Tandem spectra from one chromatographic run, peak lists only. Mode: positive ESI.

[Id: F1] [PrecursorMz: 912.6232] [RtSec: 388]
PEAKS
(520.3363, 100)
(521.3409, 32)
(184.0712, 16)
(104.1051, 16)
(542.3191, 15)
(543.3173, 6)
(244.1287, 6)
(520.2707, 5)
(502.3228, 4)
(522.3402, 3)
(483.2454, 2)
(672.4286, 2)
(520.2341, 2)

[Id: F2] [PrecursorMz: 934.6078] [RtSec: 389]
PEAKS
(542.3195, 100)
(543.3207, 29)
(104.1073, 19)
(520.3323, 16)
(504.3451, 13)
(544.3232, 10)
(522.3456, 9)
(483.2437, 8)
(540.3605, 8)
(521.3286, 7)
(505.3467, 6)
(357.2733, 5)
(541.3596, 5)
(562.3408, 4)
(481.3287, 4)
(184.0727, 3)
(276.1821, 3)
(86.0948, 3)

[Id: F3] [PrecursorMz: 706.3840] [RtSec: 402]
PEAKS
(706.3848, 100)
(393.2559, 11)
(394.2560, 9)
(196.1349, 7)
(184.0751, 7)
(357.2706, 6)
(393.2147, 5)
(333.1989, 4)
(221.0777, 4)
(374.2753, 4)
(228.1295, 4)
(265.2313, 4)
(593.2702, 3)
(340.2306, 3)
(301.1644, 3)
(253.1600, 3)
(209.1263, 3)
(297.2323, 3)

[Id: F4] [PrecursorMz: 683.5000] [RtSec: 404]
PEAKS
(683.5020, 100)
(196.1294, 5)
(681.4996, 5)
(681.4628, 4)
(214.1365, 3)
(187.1498, 3)
(271.1532, 3)
(280.2282, 3)
(258.1281, 3)
(132.1045, 2)
(286.1374, 2)
(346.2224, 2)
(622.0400, 2)
(95.0866, 2)
(240.1289, 2)
(329.1694, 2)
(490.3081, 2)
(242.1587, 2)

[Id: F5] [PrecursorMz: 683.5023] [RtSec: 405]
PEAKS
(683.5006, 100)
(393.2596, 3)
(196.1353, 3)
(279.2253, 2)
(186.1445, 2)
(173.1264, 1)
(370.2555, 1)
(226.1060, 1)
(367.2993, 1)
(318.1991, 1)
(292.1956, 1)
(449.2414, 1)
(681.3887, 1)
(325.1769, 1)
(101.0724, 1)
(145.1030, 1)
(313.1806, 1)
(174.1443, 1)

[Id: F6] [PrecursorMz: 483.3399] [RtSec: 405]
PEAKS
(483.3410, 100)
(189.1246, 23)
(149.0949, 16)
(339.2810, 10)
(481.2794, 10)
(191.1090, 8)
(176.1135, 8)
(481.3271, 8)
(121.0990, 7)
(137.0948, 6)
(188.0373, 6)
(160.0300, 6)
(340.2899, 5)
(123.1167, 5)
(181.0484, 5)
(156.0165, 5)
(138.0621, 5)
(241.1525, 5)

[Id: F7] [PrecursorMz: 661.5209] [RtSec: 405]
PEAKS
(279.2290, 100)
(261.2175, 32)
(297.2386, 23)
(280.2343, 19)
(243.2092, 10)
(262.2206, 9)
(109.1003, 7)
(95.0865, 6)
(179.1407, 6)
(135.1151, 6)
(187.1381, 6)
(137.1293, 5)
(149.1309, 5)
(223.1689, 5)
(151.1128, 5)
(173.1285, 4)
(145.1031, 4)
(147.1175, 4)

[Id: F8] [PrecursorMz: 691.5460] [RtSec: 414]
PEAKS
(357.2751, 100)
(358.2818, 20)
(221.1508, 11)
(195.1356, 10)
(126.0213, 9)
(149.1289, 7)
(339.2628, 7)
(396.2265, 7)
(317.2033, 7)
(135.1113, 6)
(147.1157, 6)
(357.2144, 6)
(167.1026, 6)
(215.1743, 6)
(317.1570, 6)
(393.2616, 6)
(265.2434, 5)
(340.2671, 5)

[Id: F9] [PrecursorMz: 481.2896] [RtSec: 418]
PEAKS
(317.2453, 100)
(187.0381, 62)
(356.1468, 33)
(184.0740, 29)
(310.1351, 26)
(187.0144, 18)
(188.0365, 17)
(181.0211, 17)
(86.0945, 14)
(318.2563, 13)
(124.9998, 12)
(333.2357, 11)
(149.0828, 11)
(163.0849, 11)
(183.0735, 10)
(315.2209, 10)
(427.3291, 9)
(240.0991, 9)

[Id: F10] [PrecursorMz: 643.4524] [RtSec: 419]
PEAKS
(349.2323, 100)
(350.2400, 29)
(351.2480, 23)
(317.2005, 20)
(641.3650, 9)
(347.2167, 8)
(352.2589, 8)
(177.0527, 7)
(344.2559, 7)
(180.1048, 7)
(171.1152, 7)
(213.1376, 6)
(309.1992, 6)
(398.2176, 6)
(111.0828, 6)
(127.0758, 6)
(264.1597, 6)
(193.1296, 6)

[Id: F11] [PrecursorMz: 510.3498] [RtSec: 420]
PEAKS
(184.0728, 100)
(104.1069, 24)
(98.9800, 12)
(125.0008, 11)
(185.0772, 8)
(147.0781, 8)
(165.0841, 8)
(109.1001, 8)
(320.2263, 7)
(209.0880, 6)
(492.3531, 6)
(213.0904, 6)
(209.0555, 6)
(211.1646, 6)
(190.0854, 5)
(105.1085, 5)
(176.9732, 5)
(260.8720, 5)

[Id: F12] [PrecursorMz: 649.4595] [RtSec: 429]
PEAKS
(649.4622, 100)
(336.2242, 12)
(337.2395, 9)
(167.1071, 8)
(647.4060, 7)
(353.2642, 6)
(331.1627, 5)
(167.1454, 5)
(226.1857, 5)
(175.1514, 4)
(245.1508, 4)
(127.0748, 4)
(567.2690, 4)
(120.0913, 4)
(260.2226, 4)
(106.0676, 4)
(195.1638, 4)
(335.2013, 4)

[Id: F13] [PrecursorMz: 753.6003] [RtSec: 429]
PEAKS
(359.2904, 100)
(341.2797, 28)
(360.2937, 26)
(249.1811, 13)
(323.2695, 12)
(263.2010, 11)
(163.1461, 10)
(149.1286, 10)
(135.1142, 10)
(209.1513, 9)
(181.1200, 8)
(195.1367, 8)
(245.2242, 7)
(319.2233, 7)
(203.1742, 6)
(177.1629, 6)
(277.2139, 6)
(237.1813, 6)

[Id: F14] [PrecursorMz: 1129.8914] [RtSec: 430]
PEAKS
(359.2908, 100)
(360.2945, 25)
(341.2818, 10)
(753.5993, 5)
(361.2978, 4)
(735.5891, 4)
(754.6043, 2)
(323.2690, 2)
(342.2830, 2)

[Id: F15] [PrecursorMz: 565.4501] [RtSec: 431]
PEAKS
(359.2915, 100)
(360.2969, 32)
(341.2815, 18)
(195.1351, 14)
(177.1583, 12)
(277.2197, 10)
(205.1622, 9)
(263.1972, 8)
(135.1185, 8)
(149.1344, 8)
(237.1799, 6)
(163.1406, 6)
(209.1452, 6)
(151.1474, 6)
(342.2802, 6)
(183.1364, 6)
(223.1716, 5)
(323.2785, 5)

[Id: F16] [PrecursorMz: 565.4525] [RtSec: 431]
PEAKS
(359.2937, 100)
(360.2975, 38)
(341.2803, 34)
(195.1354, 31)
(249.1792, 21)
(177.1640, 19)
(209.1548, 18)
(149.1337, 14)
(163.1439, 13)
(235.1669, 13)
(361.3016, 13)
(323.2681, 13)
(237.1826, 13)
(151.1113, 12)
(191.1772, 11)
(342.2874, 10)
(165.0902, 10)
(263.1911, 10)

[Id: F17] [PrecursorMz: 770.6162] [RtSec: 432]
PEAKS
(357.2764, 100)
(358.2812, 21)
(394.3261, 15)
(339.2644, 13)
(359.2909, 11)
(399.2755, 10)
(282.2757, 8)
(151.0771, 7)
(395.3315, 6)
(195.1373, 6)
(360.2969, 6)
(395.2773, 6)
(375.2837, 5)
(225.1556, 5)
(277.2176, 5)
(221.1525, 5)
(366.2609, 5)
(175.1112, 5)

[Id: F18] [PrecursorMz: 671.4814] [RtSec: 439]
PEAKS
(319.2223, 100)
(375.2471, 22)
(320.2223, 21)
(376.2514, 7)
(317.2035, 5)
(346.2712, 5)
(95.0871, 4)
(252.1955, 3)
(657.3640, 3)
(151.1478, 3)
(373.2310, 3)
(669.4899, 3)
(295.2356, 3)
(323.2147, 2)
(221.1196, 2)
(197.1160, 2)
(348.2749, 2)
(524.2974, 2)

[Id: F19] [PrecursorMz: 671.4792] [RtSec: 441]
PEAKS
(346.2678, 100)
(347.2714, 30)
(319.2214, 16)
(375.2486, 14)
(348.2736, 8)
(347.2104, 6)
(349.2325, 5)
(320.2245, 3)
(277.2087, 3)
(155.1090, 2)

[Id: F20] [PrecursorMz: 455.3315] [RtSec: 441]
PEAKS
(455.3265, 100)
(115.0359, 13)
(175.1535, 8)
(137.1321, 7)
(165.0867, 7)
(136.0755, 6)
(196.0671, 6)
(324.2832, 6)
(135.1143, 6)
(246.2311, 6)
(189.0820, 5)
(116.0719, 5)
(108.0805, 5)
(133.1037, 5)
(241.1579, 5)

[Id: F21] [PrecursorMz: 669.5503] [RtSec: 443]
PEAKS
(346.2680, 100)
(347.2698, 24)
(319.2188, 17)
(347.2148, 9)
(345.2387, 3)
(293.2082, 3)
(373.2037, 2)
(357.1973, 2)
(277.2215, 2)

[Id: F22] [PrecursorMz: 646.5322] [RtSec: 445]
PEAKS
(346.2696, 100)
(347.2719, 23)
(347.2144, 10)
(345.2357, 9)
(344.2206, 5)
(348.2079, 4)
(348.2807, 3)
(135.1179, 3)
(481.3292, 3)
(125.0992, 2)
(323.2449, 2)
(263.2190, 2)
(159.1215, 2)

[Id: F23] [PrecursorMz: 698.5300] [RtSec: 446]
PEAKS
(346.2684, 100)
(375.2452, 31)
(347.2706, 17)
(345.2364, 13)
(347.2233, 11)
(346.2126, 6)
(698.5266, 5)
(204.0995, 5)
(362.2788, 5)
(358.2832, 5)
(205.1498, 5)
(371.2599, 5)
(123.1194, 5)
(185.1110, 5)
(399.1763, 5)
(344.2334, 4)
(348.2157, 4)
(205.1206, 4)

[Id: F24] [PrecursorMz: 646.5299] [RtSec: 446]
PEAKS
(346.2688, 100)
(347.2724, 21)
(347.2242, 19)
(345.2486, 9)
(337.2395, 9)
(349.2186, 6)
(173.1314, 5)
(121.0952, 4)
(350.1984, 4)
(280.2299, 4)
(324.2905, 4)
(193.1058, 4)
(333.1957, 4)
(396.2794, 4)
(346.1907, 4)
(177.0532, 4)
(107.0518, 3)
(125.1307, 3)

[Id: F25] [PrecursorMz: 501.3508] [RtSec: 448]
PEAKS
(501.3550, 100)
(177.0520, 13)
(145.0264, 10)
(178.0543, 8)
(109.1005, 7)
(337.2653, 6)
(104.1098, 6)
(194.1152, 5)
(95.0848, 5)
(109.0709, 5)
(123.0482, 5)
(223.1697, 5)
(97.0375, 5)
(378.2056, 5)
(499.2822, 5)
(186.9923, 4)
(151.0851, 4)
(163.1548, 4)

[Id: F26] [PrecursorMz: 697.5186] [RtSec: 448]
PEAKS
(697.5172, 100)
(347.2155, 10)
(346.2610, 8)
(375.2450, 6)
(148.1215, 5)
(340.2634, 5)
(307.3014, 5)
(195.1562, 5)
(347.2818, 4)
(424.2897, 3)
(110.1057, 3)
(306.2669, 3)
(623.3331, 3)
(695.3693, 3)
(229.1258, 3)
(163.1087, 3)
(356.2791, 3)
(576.3872, 3)

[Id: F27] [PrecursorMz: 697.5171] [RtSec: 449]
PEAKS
(697.5176, 100)
(275.2053, 2)
(364.2676, 2)
(307.2828, 2)
(695.4886, 2)
(306.2730, 2)
(139.1093, 2)
(90.9810, 2)
(355.2732, 2)
(153.1653, 2)
(161.1152, 1)
(137.1302, 1)
(295.1849, 1)
(216.1835, 1)
(370.0887, 1)
(81.0731, 1)
(346.2905, 1)
(413.2710, 1)

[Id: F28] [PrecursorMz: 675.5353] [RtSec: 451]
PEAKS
(279.2291, 100)
(261.2171, 23)
(297.2435, 22)
(280.2293, 12)
(293.2434, 9)
(165.1248, 8)
(109.0950, 7)
(243.2075, 7)
(329.2700, 7)
(177.1634, 7)
(262.2191, 7)
(347.2130, 6)
(123.1144, 6)
(184.0735, 6)
(298.2354, 6)
(137.1294, 5)
(672.4005, 5)
(147.1128, 5)

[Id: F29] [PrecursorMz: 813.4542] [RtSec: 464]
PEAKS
(377.2632, 100)
(337.2728, 29)
(378.2639, 28)
(459.3380, 19)
(457.3318, 16)
(387.1614, 12)
(460.3445, 9)
(413.1703, 9)
(375.2523, 9)
(443.1804, 7)
(379.2699, 6)
(264.2390, 6)
(245.2218, 5)
(427.3472, 5)
(461.2726, 5)
(263.2313, 5)
(414.1653, 5)
(458.2662, 4)

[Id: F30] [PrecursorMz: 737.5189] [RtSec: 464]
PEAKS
(378.2668, 100)
(379.2693, 75)
(377.2641, 70)
(380.2743, 26)
(263.2344, 9)
(409.2024, 9)
(383.2401, 7)
(355.2580, 5)
(413.2000, 4)
(411.2118, 4)
(245.2220, 4)
(481.2764, 4)
(378.1861, 4)
(337.2646, 4)
(264.2402, 3)
(381.2738, 3)
(306.2813, 3)
(162.1321, 3)

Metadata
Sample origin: Mus musculus
Mass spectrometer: maXis
Preparation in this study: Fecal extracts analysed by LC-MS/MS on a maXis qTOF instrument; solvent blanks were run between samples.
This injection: material: feces; time: before antibiotics; treatment: antibiotics (ampicillin, vancomycin, neomycin, metronidazole) and bile acid gavage; method: maXis qTOF, LC-MS/MS
Study: Antibiotic Mice Gavage Fecal Longitudinal Study
Tags: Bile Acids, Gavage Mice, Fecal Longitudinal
